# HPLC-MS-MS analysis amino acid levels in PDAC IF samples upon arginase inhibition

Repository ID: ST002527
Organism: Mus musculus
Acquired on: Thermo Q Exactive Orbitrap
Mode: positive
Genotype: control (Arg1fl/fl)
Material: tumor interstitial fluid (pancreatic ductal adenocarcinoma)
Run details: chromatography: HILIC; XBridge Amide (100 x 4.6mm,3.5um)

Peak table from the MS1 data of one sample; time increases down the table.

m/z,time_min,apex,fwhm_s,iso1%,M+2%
192.0239,7.72,1.1e5,13,-,-
176.1661,7.72,8.5e4,9,-,-
60.0568,7.72,8.5e4,11,-,-
228.0975,7.72,5.2e4,7,-,-
257.0805,7.74,3.1e5,13,-,-
176.1456,7.74,2.2e5,13,-,-
261.1807,7.74,2.1e5,9,-,-
364.2443,7.74,2.0e5,9,-,-
129.0655,7.74,1.2e5,13,-,-
166.1070,7.74,8.0e4,13,-,-
98.9749,7.74,7.9e4,17,-,-
75.0563,7.74,4.6e4,9,-,-
202.1547,7.76,8.2e5,11,12,18
216.0539,7.76,3.9e5,10,-,-
222.0710,7.76,3.9e5,10,-,-
199.0010,7.76,3.1e5,31,-,-
218.9430,7.76,3.0e5,18,-,-
182.0577,7.76,2.5e5,11,-,-
61.0286,7.76,2.4e5,90,-,-
238.0448,7.76,2.3e5,9,-,-
78.9556,7.76,2.3e5,20,-,-
180.9780,7.76,1.7e5,23,-,-
181.0946,7.76,1.6e5,9,-,-
276.0750,7.76,1.6e5,14,-,-
154.1336,7.76,1.5e5,16,-,-
157.0390,7.76,1.5e5,11,-,-
260.0439,7.76,1.4e5,24,-,-
252.9717,7.76,1.2e5,21,-,-
294.9286,7.76,1.2e5,11,-,-
270.9822,7.76,1.1e5,20,-,-
314.0305,7.76,1.1e5,10,-,-
147.0763,7.76,1.1e5,8,-,-
298.0567,7.76,1.1e5,11,-,-
152.0704,7.76,9.6e4,26,-,-
85.0266,7.76,8.1e4,8,-,-
252.0815,7.76,5.4e4,7,-,-
240.1088,7.79,3.5e5,11,-,-
237.9784,7.79,2.9e5,23,-,-
186.9952,7.79,2.1e5,17,-,-
205.9611,7.79,1.9e5,8,-,-
207.9978,7.79,1.7e5,11,-,-
196.9519,7.79,1.7e5,23,-,-
278.9549,7.79,1.5e5,18,-,-
199.9988,7.79,1.0e5,44,-,-
139.0177,7.79,9.1e4,23,-,-
262.9811,7.79,9.1e4,17,-,-
234.9166,7.79,8.7e4,16,-,-
317.0552,7.79,7.5e4,14,-,-
222.0047,7.81,6.2e5,23,-,-
104.0705,7.81,5.1e5,16,-,-
199.0388,7.81,4.2e5,27,-,-
183.0052,7.81,3.4e5,7,-,-
189.9875,7.81,3.2e5,8,-,-
202.9689,7.81,2.6e5,17,-,-
167.0314,7.81,2.3e5,7,-,-
85.0277,7.81,2.0e5,13,-,-
174.0135,7.81,1.6e5,8,-,-
183.0612,7.81,1.4e5,24,-,-
308.1073,7.81,1.1e5,9,-,-
269.0441,7.81,8.7e4,6,-,-
205.1208,7.83,4.2e5,10,-,-
222.1829,7.83,2.9e5,9,-,-
252.0459,7.83,2.8e5,7,-,-
407.2379,7.83,2.5e5,7,-,-
236.0716,7.83,2.2e5,7,-,-
268.0199,7.83,1.7e5,6,-,-
257.9924,7.83,1.4e5,6,-,-
119.0932,7.83,1.4e5,13,-,-
218.0334,7.83,9.1e4,30,-,-
219.1222,7.83,9.0e4,10,-,-
127.0863,7.83,7.9e4,10,-,-
227.1021,7.83,7.0e4,14,-,-
178.0238,7.86,4.9e5,7,-,-
148.1137,7.86,4.6e5,26,-,-
74.0964,7.86,4.0e5,103,-,-
162.0499,7.86,3.9e5,7,-,-
189.0867,7.86,2.7e5,10,-,-
194.1124,7.86,2.3e5,13,-,-
184.0377,7.86,2.2e5,7,-,-
411.1172,7.86,2.1e5,11,-,-
173.0814,7.86,1.9e5,9,-,-
227.0425,7.86,1.2e5,9,-,-
190.1015,7.86,9.1e4,7,-,-
84.0573,7.86,6.2e4,26,-,-
201.9334,7.88,7.8e5,7,-,-
123.0441,7.88,5.2e5,13,-,-
127.0759,7.88,2.7e5,9,-,-
147.0440,7.88,2.2e5,10,-,-
119.0488,7.88,1.8e5,7,-,-
193.9979,7.88,1.4e5,6,-,-
74.0236,7.88,1.4e5,9,-,-
60.0809,7.88,1.2e5,20,-,-
144.0960,7.88,1.2e5,7,-,-
169.9857,7.91,7.4e5,7,-,-
106.1111,7.91,6.5e5,31,-,-
130.0672,7.91,6.3e5,10,-,-
104.1148,7.91,3.2e5,10,-,-
104.6042,7.91,2.0e5,9,-,-
103.6134,7.91,1.9e5,16,-,-
148.0603,7.91,1.6e5,10,-,-
435.9884,7.91,1.5e5,6,-,-
294.9998,7.91,1.4e5,7,-,-
240.0649,7.91,1.4e5,14,-,-
200.9963,7.91,1.1e5,27,-,-
244.2014,7.91,7.8e4,10,-,-
75.0563,7.91,5.0e4,10,-,-
307.0952,7.93,7.7e5,9,21,-
204.9952,7.93,1.2e5,16,-,-
246.0216,7.96,5.5e5,13,-,-
141.0654,7.96,5.4e5,13,-,-
198.0870,7.96,2.6e5,6,-,-
104.6031,7.96,1.9e5,16,-,-
103.6149,7.96,1.8e5,6,-,-
265.0161,7.96,1.4e5,14,-,-
499.1428,7.96,1.0e5,6,-,-
159.1126,7.98,8.3e5,82,-,-
126.0368,7.98,6.8e5,7,-,-
168.0434,7.98,4.1e5,11,-,-
125.3650,7.98,3.4e5,6,-,-
330.0094,7.98,3.3e5,14,-,-
270.0097,7.98,3.3e5,7,-,-
126.6833,7.98,3.2e5,7,-,-
306.0481,7.98,1.8e5,6,-,-
368.1146,7.98,1.5e5,9,-,-
165.1263,7.98,1.4e5,17,-,-
76.0879,7.98,9.7e4,11,-,-
376.3406,7.98,8.1e4,9,-,-
96.0806,7.98,7.9e4,9,-,-
273.0181,8.00,6.5e5,14,-,-
295.1281,8.00,2.6e5,7,-,-
257.1163,8.00,2.2e5,11,-,-
185.0588,8.00,1.8e5,16,-,-
144.0479,8.00,1.8e5,14,-,-
264.1333,8.00,1.3e5,11,-,-
287.0482,8.00,7.0e4,9,-,-
457.5309,8.00,6.2e4,8,-,-
133.0608,8.02,5.8e5,8,-,-
104.1193,8.02,4.6e5,17,-,-
104.0947,8.02,4.6e5,15,-,-
189.0301,8.02,4.2e5,19,-,-
252.0343,8.02,3.3e5,10,-,-
80.9636,8.02,2.6e5,13,-,-
115.0499,8.02,1.4e5,16,-,-
184.0750,8.02,1.3e5,10,-,-
104.0899,8.02,1.0e5,13,-,-
214.2526,8.02,7.9e4,31,-,-
416.0028,8.05,1.8e5,16,-,-
117.1019,8.05,1.5e5,14,-,-
229.0848,8.05,1.0e5,9,-,-
62.7580,8.05,9.4e4,8,-,-
126.0297,8.07,8.1e5,11,-,-
116.0646,8.07,7.6e5,11,-,-
261.1442,8.07,4.0e5,11,-,-
144.0452,8.07,2.6e5,11,-,-
186.0541,8.07,2.5e5,11,-,-
116.0552,8.07,2.3e5,13,-,-
272.1254,8.07,2.1e5,11,-,-
447.3462,8.07,1.6e5,13,-,-
118.0711,8.07,8.7e4,10,-,-
157.0970,8.10,6.5e5,11,-,-
126.0395,8.10,4.3e5,7,-,-
116.0864,8.10,3.0e5,6,-,-
116.0797,8.10,2.9e5,11,-,-
163.1107,8.10,2.0e5,11,-,-
366.0990,8.10,1.6e5,7,-,-
188.0704,8.10,1.2e5,20,-,-
160.1161,8.10,8.2e4,19,-,-
74.0721,8.10,8.2e4,9,-,-
84.0443,8.10,6.6e4,13,-,-
75.0557,8.10,6.5e4,31,-,-
497.1271,8.12,3.3e5,10,-,-
288.9920,8.12,1.9e5,17,-,-
123.0908,8.12,1.4e5,6,-,-
84.0807,8.12,1.4e5,26,-,-
435.9876,8.12,8.3e4,9,-,-
121.0872,8.14,5.5e5,11,-,-
120.0806,8.14,3.1e5,27,-,-
388.0809,8.14,2.9e5,9,-,-
372.0715,8.14,2.4e5,7,-,-
404.0551,8.14,2.3e5,6,-,-
231.1335,8.14,1.7e5,10,-,-
255.0649,8.14,1.6e5,10,-,-
104.1365,8.14,1.5e5,24,-,-
104.0848,8.14,1.1e5,9,-,-
285.0131,8.17,3.3e5,7,-,-
362.1203,8.17,3.1e5,7,-,-
176.0083,8.17,3.0e5,6,-,-
160.0342,8.17,3.0e5,7,-,-
269.0394,8.17,2.9e5,7,-,-
115.4909,8.17,2.1e5,6,-,-
80.0494,8.17,1.9e5,7,-,-
204.1339,8.17,1.1e5,10,-,-
228.0864,8.17,1.1e5,4,-,-
97.0761,8.17,8.9e4,26,-,-
459.0966,8.17,6.7e4,13,-,-
124.0886,8.19,3.7e5,9,-,-
104.1200,8.19,3.3e5,7,-,-
116.0824,8.19,2.1e5,9,-,-
122.0921,8.19,2.1e5,26,-,-
114.0914,8.19,1.5e5,11,-,-
116.6561,8.19,1.5e5,9,-,-
419.0639,8.19,1.4e5,7,-,-
115.4894,8.19,1.3e5,11,-,-
274.0918,8.19,1.3e5,6,-,-
393.0653,8.19,1.2e5,7,-,-
214.0384,8.19,9.9e4,10,-,-
156.0420,8.19,8.4e4,16,-,-
164.0737,8.19,6.7e4,13,-,-
122.0890,8.21,4.9e5,13,-,-
205.0679,8.21,4.8e5,11,-,-
224.1253,8.21,2.0e5,11,-,-
104.6041,8.21,1.3e5,13,-,-
145.0994,8.21,8.6e4,6,-,-
441.0459,8.21,8.2e4,9,-,-
140.0679,8.21,6.4e4,13,-,-
161.1282,8.21,3.8e4,11,-,-
231.0931,8.24,3.0e5,11,-,-
377.0916,8.24,2.3e5,10,-,-
206.0479,8.24,2.1e5,10,-,-
262.0810,8.24,1.9e5,10,-,-
141.0478,8.24,1.7e5,14,-,-
259.0922,8.24,1.3e5,10,-,-
221.0421,8.24,1.1e5,9,-,-
207.0986,8.24,1.1e5,11,-,-
457.0194,8.24,8.1e4,9,-,-
492.1605,8.24,4.4e4,10,-,-
84.0444,8.24,4.1e4,9,-,-
140.0705,8.24,4.1e4,10,-,-
84.0574,8.24,4.0e4,13,-,-
127.0322,8.26,3.3e5,13,-,-
180.0686,8.26,6.2e4,6,-,-
107.0744,8.26,5.1e4,10,-,-
459.1833,8.29,5.2e5,9,17,-
497.1391,8.29,2.8e5,9,-,-
481.1652,8.29,2.5e5,9,20,-
196.0964,8.29,1.9e5,10,-,-
288.1483,8.29,1.7e5,13,-,-
103.6140,8.29,1.6e5,7,-,-
224.0618,8.29,1.2e5,10,-,-
246.1070,8.29,1.1e5,9,-,-
157.0606,8.29,9.4e4,16,-,-
415.0470,8.29,8.8e4,9,-,-
339.0590,8.29,8.1e4,10,-,-
351.1082,8.29,6.7e4,9,-,-
210.1317,8.29,6.6e4,7,-,-
198.1484,8.29,6.4e4,13,-,-
91.0946,8.29,3.5e4,11,-,-
301.0288,8.29,3.5e4,10,-,-
242.1142,8.29,3.2e4,7,-,-
279.0471,8.31,3.3e5,13,-,-
203.0522,8.31,3.3e5,9,-,-
263.0735,8.31,3.2e5,11,-,-
104.1132,8.31,2.8e5,24,-,-
211.1049,8.31,2.4e5,10,-,-
180.0862,8.31,2.0e5,27,-,-
279.0383,8.31,1.6e5,11,-,-
293.0627,8.31,1.4e5,11,-,-
227.1132,8.31,1.2e5,7,-,-
334.0817,8.31,1.1e5,18,-,-
143.1178,8.31,9.6e4,23,-,-
110.0601,8.31,8.7e4,17,-,-
277.0889,8.31,8.4e4,9,-,-
297.1440,8.31,7.9e4,19,-,-
236.0315,8.31,7.6e4,6,-,-
320.0644,8.31,7.4e4,11,-,-
104.1318,8.31,7.3e4,7,-,-
202.0706,8.31,6.3e4,7,-,-
163.0534,8.31,6.0e4,10,-,-
145.0493,8.31,5.9e4,13,-,-
228.9732,8.31,5.2e4,7,-,-
172.1330,8.31,5.1e4,13,-,-
290.0330,8.31,5.0e4,9,-,-
203.1021,8.31,5.0e4,9,-,-
189.1231,8.33,7.8e5,11,9,-
227.0789,8.33,4.0e5,9,-,-
219.0263,8.33,2.8e5,10,-,-
198.0970,8.33,2.8e5,14,-,-
317.0554,8.33,2.7e5,20,-,-
247.1396,8.33,2.1e5,9,-,-
215.2227,8.33,1.5e5,27,-,-
104.0787,8.33,1.4e5,14,-,-
164.0916,8.33,1.3e5,16,-,-
245.1063,8.33,6.7e4,10,-,-
184.0898,8.33,5.9e4,10,-,-
237.9786,8.33,5.8e4,16,-,-
129.0656,8.33,5.7e4,14,-,-
199.9988,8.33,4.3e4,13,-,-
167.0604,8.33,4.2e4,6,-,-
216.2068,8.33,4.1e4,9,-,-
160.1078,8.33,3.8e4,6,-,-
203.2227,8.36,5.9e5,24,11,-
60.0558,8.36,3.5e5,13,-,-
176.1278,8.36,2.8e5,13,-,-
180.0898,8.36,1.4e5,7,-,-
288.0744,8.36,1.3e5,11,-,-
178.0403,8.36,1.1e5,11,-,-
222.0047,8.36,9.6e4,14,-,-
230.1858,8.36,7.1e4,20,-,-
304.1750,8.36,7.0e4,10,-,-
126.0913,8.36,5.9e4,16,-,-
190.1184,8.36,5.9e4,7,-,-
150.0769,8.36,5.8e4,11,-,-
375.0974,8.36,5.4e4,10,-,-
228.0266,8.36,5.3e4,7,-,-
344.0904,8.36,4.8e4,6,-,-
140.1077,8.36,4.8e4,13,-,-
198.0524,8.36,4.3e4,10,-,-
119.0833,8.36,4.2e4,10,-,-
200.9962,8.36,3.3e4,9,-,-
160.0967,8.38,8.5e5,10,8,-
131.1178,8.38,5.5e5,27,-,-
161.0918,8.38,4.3e5,9,-,-
164.1278,8.38,3.6e5,14,-,-
167.0892,8.38,3.0e5,23,-,-
203.1388,8.38,2.9e5,9,-,-
194.1173,8.38,2.8e5,13,-,-
215.1387,8.38,2.5e5,20,-,-
247.1285,8.38,2.4e5,10,-,-
143.0813,8.38,2.0e5,11,-,-
431.1399,8.38,2.0e5,13,-,-
158.1649,8.38,1.6e5,11,-,-
174.0330,8.38,1.5e5,9,-,-
129.1385,8.38,1.5e5,11,-,-
252.1437,8.38,1.4e5,14,-,-
469.0957,8.38,1.1e5,7,-,-
177.1344,8.38,1.1e5,10,-,-
346.3306,8.38,7.8e4,11,-,-
311.1238,8.38,7.4e4,9,-,-
211.2731,8.38,6.2e4,14,-,-
124.0585,8.38,6.1e4,17,-,-
404.2055,8.38,6.0e4,13,-,-
114.8929,8.38,4.8e4,13,-,-
165.0869,8.38,4.6e4,7,-,-
82.0263,8.38,4.3e4,13,-,-
147.0782,8.38,4.3e4,6,-,-
213.0633,8.40,8.2e5,7,7,10
104.9921,8.40,5.2e5,17,-,-
245.1857,8.40,3.1e5,10,-,-
197.0894,8.40,2.9e5,10,-,-
120.1017,8.40,2.4e5,14,-,-
106.0861,8.40,2.0e5,16,-,-
274.0918,8.40,1.9e5,11,-,-
227.1385,8.40,1.7e5,13,-,-
230.1578,8.40,1.6e5,14,-,-
282.0500,8.40,1.1e5,7,-,-
406.1810,8.40,1.1e5,10,-,-
262.2011,8.40,9.5e4,17,-,-
140.1180,8.40,8.5e4,11,-,-
217.1182,8.40,7.2e4,9,-,-
266.0764,8.40,7.2e4,8,-,-
393.2849,8.40,6.9e4,21,-,-
97.0283,8.40,6.6e4,8,-,-
136.9401,8.43,5.7e5,14,-,-
101.0709,8.43,4.7e5,21,-,-
332.0947,8.43,3.9e5,10,14,-
176.1390,8.43,3.8e5,18,-,-
348.0684,8.43,3.6e5,10,-,-
267.1338,8.43,3.3e5,10,-,-
272.9770,8.43,2.9e5,10,-,-
292.1021,8.43,2.7e5,10,-,-
259.0574,8.43,1.8e5,10,-,-
158.1537,8.43,8.7e4,19,-,-
135.0026,8.43,7.5e4,10,-,-
252.9717,8.43,6.2e4,10,-,-
148.0427,8.43,5.6e4,6,-,-
162.1014,8.45,8.8e5,14,-,-
257.0031,8.45,7.2e5,8,-,-
162.1352,8.45,5.0e5,7,-,-
241.0293,8.45,4.4e5,8,-,-
244.0941,8.45,3.9e5,10,-,-
178.9713,8.45,3.0e5,7,-,-
162.9972,8.45,1.9e5,7,-,-
191.1246,8.45,1.8e5,10,-,-
233.0767,8.45,1.6e5,10,-,-
194.9452,8.45,1.3e5,8,-,-
150.9767,8.45,9.8e4,16,-,-
191.1389,8.45,9.4e4,8,-,-
219.1336,8.45,9.1e4,11,-,-
419.3144,8.45,9.0e4,24,-,-
151.0963,8.45,9.0e4,17,-,-
290.0864,8.45,7.3e4,7,-,-
138.0741,8.45,6.9e4,6,-,-
270.9822,8.45,5.7e4,11,-,-
354.0764,8.45,5.5e4,6,-,-
274.9754,8.45,5.1e4,6,-,-
90.0499,8.45,5.0e4,6,-,-
112.1121,8.45,4.7e4,8,-,-
120.9661,8.47,5.3e5,16,-,-
213.0154,8.47,1.4e5,11,-,-
235.9929,8.47,1.4e5,6,-,-
208.0636,8.47,1.3e5,10,-,-
60.0806,8.47,1.2e5,11,-,-
187.1261,8.47,9.9e4,7,-,-
94.9296,8.47,7.0e4,11,-,-
162.0766,8.50,5.5e5,16,-,-
162.0894,8.50,5.4e5,14,-,-
162.0991,8.50,4.7e5,13,-,-
92.0163,8.50,2.8e5,11,-,-
220.1651,8.50,1.5e5,8,-,-
158.0812,8.50,1.1e5,24,-,-
